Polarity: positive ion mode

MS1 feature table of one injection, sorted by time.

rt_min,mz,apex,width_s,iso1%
16.33,560.521,5.1e1,11,-
16.33,631.595,4.5e1,7,-
16.33,407.335,2.3e1,7,-
16.34,595.595,5.5e1,9,-
16.34,647.615,4.5e1,9,-
16.34,629.575,3.7e1,11,-
16.34,399.323,3.1e1,6,-
16.34,706.733,2.9e1,4,-
16.34,716.683,2.5e1,5,-
16.34,750.514,1.7e1,4,-
16.34,503.436,1.6e1,4,-
16.35,619.604,5.0e1,10,-
16.35,690.679,4.8e1,8,-
16.35,656.605,3.7e1,6,-
16.35,671.631,3.0e1,8,-
16.35,728.713,2.4e1,4,-
16.35,384.354,1.5e1,7,-
16.35,548.527,5.7e1,4,-
16.35,614.553,4.5e1,5,-
16.35,686.662,3.9e1,2,-
16.35,512.528,3.7e1,17,-
16.36,676.677,5.1e1,11,-
16.36,703.690,2.5e1,4,-
16.36,136.021,1.6e1,6,-
16.37,619.594,5.7e1,12,-
16.37,603.572,4.6e1,5,-
16.37,553.560,3.8e1,7,-
16.37,685.631,2.8e1,4,-
16.37,701.648,2.4e1,5,-
16.37,541.560,1.9e1,7,-
16.37,170.099,1.9e1,13,-
16.37,136.025,1.7e1,8,-
16.37,478.443,1.6e1,3,-
16.37,575.415,1.4e1,4,-
16.38,605.577,5.4e1,5,-
16.38,637.640,4.8e1,13,-
16.38,139.992,3.9e1,6,-
16.38,626.606,3.8e1,5,-
16.38,598.528,3.1e1,5,-
16.38,613.541,2.2e1,5,-
16.38,514.537,1.6e1,5,-
16.38,533.372,1.3e1,4,-
16.39,656.614,4.1e1,8,-
16.39,663.666,3.2e1,5,-
16.39,517.454,2.0e1,6,-
16.39,112.090,1.2e1,4,-
16.40,674.661,5.6e1,11,-
16.40,672.650,5.3e1,18,-
16.40,600.537,4.2e1,6,-
16.40,645.612,4.1e1,5,-
16.40,313.240,2.9e1,5,-
16.40,657.607,2.9e1,7,-
16.40,881.642,1.7e1,4,-
16.40,171.153,1.4e1,4,-
16.41,588.550,5.2e1,18,-
16.41,605.592,5.2e1,5,-
16.41,649.626,5.1e1,4,-
16.41,574.538,5.1e1,7,-
16.41,522.508,4.2e1,14,-
16.41,690.692,3.7e1,4,-
16.41,682.665,3.7e1,3,-
16.41,424.378,1.6e1,4,-
16.41,504.454,1.4e1,4,-
16.41,581.575,5.9e1,4,-
16.41,644.604,5.1e1,5,-
16.41,548.518,4.9e1,4,-
16.41,570.595,2.9e1,4,-
16.41,484.385,2.3e1,8,-
16.41,585.479,1.6e1,3,-
16.42,603.557,4.4e1,5,-
16.42,714.699,2.7e1,4,-
16.42,523.505,2.7e1,4,-
16.42,832.638,2.3e1,3,-
16.42,509.480,2.2e1,9,-
16.42,497.482,2.1e1,5,-
16.42,726.673,2.0e1,3,-
16.43,520.495,3.1e1,3,-
16.43,473.363,2.5e1,4,-
16.44,650.659,5.5e1,3,-
16.44,549.525,4.8e1,11,-
16.44,704.710,4.1e1,3,-
16.44,357.271,3.9e1,12,-
16.44,659.623,3.8e1,5,-
16.45,647.630,4.8e1,7,-
16.45,526.531,4.0e1,5,-
16.45,724.692,2.8e1,4,-
16.45,339.352,2.4e1,7,-
16.45,129.992,1.5e1,8,-
16.45,774.740,1.2e1,6,-
16.46,593.584,5.5e1,27,-
16.46,628.588,4.2e1,2,-
16.46,546.505,4.1e1,7,-
16.46,537.520,3.6e1,4,-
16.46,665.652,3.6e1,3,-
16.46,401.296,3.3e1,5,-
16.46,583.485,2.2e1,6,-
16.46,660.650,5.3e1,5,-
16.46,548.524,5.1e1,4,-
16.46,688.661,4.1e1,6,-
16.46,615.555,3.6e1,5,-
16.46,496.488,3.5e1,7,-
16.46,712.663,2.6e1,3,-
16.47,658.636,5.1e1,4,-
16.47,589.555,3.9e1,6,-
16.47,553.551,3.6e1,6,-
16.47,539.528,3.4e1,4,-
16.47,561.522,3.1e1,5,-
16.47,494.472,2.5e1,10,-
16.47,507.467,2.3e1,6,-
16.47,250.185,1.9e1,6,-
16.48,616.581,5.0e1,4,-
16.48,692.690,5.0e1,8,-
16.48,600.548,4.0e1,8,-
16.48,136.026,2.6e1,4,-
16.48,505.455,1.6e1,4,-
16.49,617.581,4.6e1,5,-
16.49,357.267,3.0e1,4,-
16.49,691.686,2.6e1,6,-
16.49,543.450,2.0e1,5,-
16.50,572.530,3.6e1,4,-
16.50,585.528,3.4e1,3,-
16.50,744.594,3.3e1,4,-
16.50,102.131,3.0e1,26,-
16.50,750.540,2.7e1,3,-
16.50,480.455,2.6e1,6,-
16.50,424.367,2.0e1,3,-
16.50,733.684,1.9e1,5,-
16.50,484.490,1.7e1,6,-
16.51,664.670,5.1e1,9,-
16.51,534.501,4.0e1,10,-
16.51,413.267,2.4e1,5,-
16.51,140.998,2.3e1,6,-
16.51,184.986,2.0e1,4,-
16.51,577.553,4.5e1,13,-
16.51,631.599,4.4e1,4,-
16.51,313.249,2.3e1,5,-
16.51,111.520,1.8e1,6,-
16.51,366.334,1.2e1,4,-
16.52,602.569,5.7e1,29,-
16.52,581.586,5.5e1,5,-
16.52,621.607,5.5e1,12,-
16.52,567.573,4.7e1,15,-
16.52,656.601,3.9e1,5,-
16.52,445.333,2.8e1,3,-
16.52,495.458,1.9e1,5,-
16.52,102.090,1.7e1,3,-
16.52,173.082,1.3e1,5,-
16.53,628.580,4.9e1,5,-
16.53,597.617,2.9e1,3,-
16.53,521.501,2.4e1,6,-
16.53,371.291,2.3e1,5,-
16.53,481.455,1.8e1,2,-
16.54,616.589,5.3e1,3,-
16.54,577.547,3.5e1,6,-
16.54,512.520,3.1e1,7,-
16.54,399.315,2.6e1,6,-
16.54,506.478,2.3e1,6,-
16.54,371.282,2.0e1,6,-
16.54,415.296,1.8e1,6,-
16.55,610.197,5.2e1,8,-
16.55,665.662,4.9e1,5,-
16.55,645.618,4.6e1,8,-
16.55,563.535,4.5e1,16,-
16.55,704.699,3.0e1,3,-
16.55,508.499,2.9e1,6,-
16.55,324.327,2.6e1,4,-
16.55,533.460,2.1e1,6,-
16.55,711.663,1.8e1,4,-
16.56,607.603,5.1e1,4,-
16.56,565.551,4.9e1,7,-
16.56,551.532,3.8e1,4,-
16.56,671.625,3.3e1,4,-
16.56,612.185,2.9e1,5,-
16.56,573.523,2.8e1,5,-
16.56,184.990,2.5e1,7,-
16.57,591.566,5.4e1,13,-
16.57,706.548,1.5e1,3,-
16.57,638.650,6.0e1,5,-
16.57,660.648,5.0e1,4,-
16.57,633.622,4.9e1,6,-
16.57,669.624,4.1e1,3,-
16.57,666.687,4.1e1,5,-
16.57,643.593,3.8e1,3,-
16.57,586.540,3.6e1,6,-
16.57,523.508,3.5e1,7,-
16.57,575.535,3.4e1,8,-
16.57,698.654,3.3e1,8,-
16.57,541.539,2.5e1,7,-
16.57,527.551,1.9e1,4,-
16.57,358.273,8.1e0,4,-
16.58,658.624,5.7e1,7,-
16.58,675.646,3.7e1,4,-
16.58,510.502,3.4e1,7,-
16.58,103.959,3.0e1,37,-
16.58,533.489,2.9e1,4,-
16.58,498.508,2.7e1,5,-
16.59,649.639,4.7e1,7,-
16.59,617.587,4.7e1,4,-
16.59,574.530,4.4e1,13,-
16.59,706.694,4.1e1,8,-
